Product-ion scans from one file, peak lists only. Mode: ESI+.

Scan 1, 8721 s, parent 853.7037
strong (>30%): 853.701
medium (5-30%): 226.948 822.623
weak (<5%): 431.062 434.361 446.901 504.904 514.806 514.892 553.499 577.520 578.521 598.834 634.914

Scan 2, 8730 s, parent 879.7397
strong (>30%): 46.065 879.739
medium (5-30%): 498.906 623.490 747.666
weak (<5%): 430.914 597.481 603.518 686.434 722.229 766.469 773.864 852.703 878.215

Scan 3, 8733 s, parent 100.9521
strong (>30%): 44.050 72.937
medium (5-30%): 55.055 55.935
weak (<5%): 43.018 46.036 56.057 70.943 72.081

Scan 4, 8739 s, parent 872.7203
strong (>30%): 872.717
medium (5-30%): 453.335 713.963 770.561 804.541
weak (<5%): 245.224 464.855 519.511 628.541 668.901 669.821 805.550 829.847 847.511

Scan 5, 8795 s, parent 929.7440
strong (>30%): 46.066 929.748
medium (5-30%): 90.976 226.948 227.954 602.508 603.124 642.816 684.613 726.819 784.927 839.625
weak (<5%): 284.030 631.486

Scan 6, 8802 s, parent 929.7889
strong (>30%): 46.065
medium (5-30%): 158.960 200.946 226.953 525.464 693.752 912.753
weak (<5%): 568.116 597.776 641.811 756.737

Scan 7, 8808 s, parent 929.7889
strong (>30%): 46.066 226.942 493.127 601.509 649.487 725.977 861.945
medium (5-30%): 111.114 337.918 450.850 658.743 794.556 815.792 842.460

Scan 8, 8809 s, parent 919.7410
strong (>30%): 86.096
medium (5-30%): 88.113 119.123 472.903 498.904 605.558 630.668 667.984 716.685 723.897 762.450 783.881
weak (<5%): 510.836 779.958

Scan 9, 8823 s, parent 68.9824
strong (>30%): 42.033 52.940
medium (5-30%): 53.063 53.906

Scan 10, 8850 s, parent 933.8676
strong (>30%): 100.112
medium (5-30%): 101.115
weak (<5%): 83.085 607.548 669.174 933.866

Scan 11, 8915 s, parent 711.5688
strong (>30%): 64.978 158.959 226.943 711.568
medium (5-30%): 314.938 413.923 439.152 508.786 695.018
weak (<5%): 226.984

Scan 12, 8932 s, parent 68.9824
strong (>30%): 42.035
weak (<5%): 41.038

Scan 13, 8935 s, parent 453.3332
strong (>30%): 64.977 187.036 318.792 363.788 408.784 453.332
medium (5-30%): 44.050 90.975 172.860 249.914 273.796 319.799 379.783 385.217

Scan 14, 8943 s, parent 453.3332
strong (>30%): 187.035
medium (5-30%): 85.027 90.976 140.070 172.861 198.182 273.790 318.795 319.798 363.791 379.790 408.781 453.328
weak (<5%): 174.877

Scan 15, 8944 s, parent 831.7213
strong (>30%): 415.352 831.719
medium (5-30%): 151.073 184.075 189.127 191.104 226.952 281.042 352.895 372.169 400.369 431.349 675.796 772.490

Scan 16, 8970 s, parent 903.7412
strong (>30%): 207.105 606.545 699.088 835.603 903.733
medium (5-30%): 46.064 226.951 522.834 559.854 585.896 652.530 832.702 836.016 871.028

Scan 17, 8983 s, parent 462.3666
strong (>30%): 73.046 119.083 135.079 200.951 208.139 327.218 341.021 381.115 397.867 411.846 429.831
medium (5-30%): 131.159 342.016 363.223

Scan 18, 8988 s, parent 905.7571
strong (>30%): 46.066 905.753
weak (<5%): 74.096 261.198 408.838 430.918 441.101 566.832 566.875 627.514 634.878 832.722 887.530 893.653

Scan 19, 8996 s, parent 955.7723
strong (>30%): 955.773
medium (5-30%): 46.065
weak (<5%): 608.852 741.783 782.573 824.744 865.892 868.726 881.093 888.035 895.100 921.935 938.023

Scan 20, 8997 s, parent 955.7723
strong (>30%): 955.770
medium (5-30%): 46.066 158.958
weak (<5%): 64.977 400.839 512.810 537.384 554.776 590.986 651.533 672.489 789.675 842.056 909.296

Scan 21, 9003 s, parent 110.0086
strong (>30%): 68.942 68.982 94.064
medium (5-30%): 68.023
weak (<5%): 55.053 82.054 83.037

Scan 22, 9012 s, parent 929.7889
strong (>30%): 72.083 121.102 367.237 589.712 589.907 603.522 775.652 897.584 912.794
medium (5-30%): 312.184 430.904 498.811 725.565 776.088

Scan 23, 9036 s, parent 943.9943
strong (>30%): 86.096 943.992
medium (5-30%): 84.083 90.978 201.951 226.948 227.954 311.291 604.802 836.101 866.505 926.716 926.927 927.829

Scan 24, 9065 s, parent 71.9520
strong (>30%): 44.050
medium (5-30%): 70.065 71.953
weak (<5%): 55.935 56.051 57.058

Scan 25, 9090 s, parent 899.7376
strong (>30%): 899.736
medium (5-30%): 40.962 579.530 663.768
weak (<5%): 175.142 283.261 287.233 305.901 540.883 627.530 789.714 813.553 832.593 839.701

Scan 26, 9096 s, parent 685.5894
strong (>30%): 685.588
medium (5-30%): 269.259 430.087
weak (<5%): 133.087 207.208 226.953 252.907 295.105 296.104 303.230 342.028 447.781 480.996 481.875

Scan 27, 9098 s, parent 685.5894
strong (>30%): 685.588
medium (5-30%): 73.047 303.226 317.245
weak (<5%): 221.082 267.143 296.103 304.237 341.013 430.060 490.896 548.958 550.531 612.382

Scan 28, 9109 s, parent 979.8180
strong (>30%): 121.050
medium (5-30%): 46.066 112.051 122.052 403.246 572.809 616.041 640.488 776.813 844.171 904.456 911.788 979.819
weak (<5%): 575.498

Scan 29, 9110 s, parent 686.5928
strong (>30%): 686.592
medium (5-30%): 194.197 226.947 278.886 288.917 303.219 304.237 326.893 341.009 414.867 431.085 453.893 483.131 619.420

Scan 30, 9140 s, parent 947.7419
strong (>30%): 947.742
medium (5-30%): 88.114 100.110 472.897 566.889 676.775 734.820 787.591 813.117 823.947 906.980
weak (<5%): 226.952 509.608 813.182

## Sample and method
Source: Homo sapiens
Instrument: 6545 Q-TOF LC/MS
Dataset: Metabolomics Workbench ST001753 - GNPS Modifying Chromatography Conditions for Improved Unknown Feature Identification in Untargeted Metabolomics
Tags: GNPS
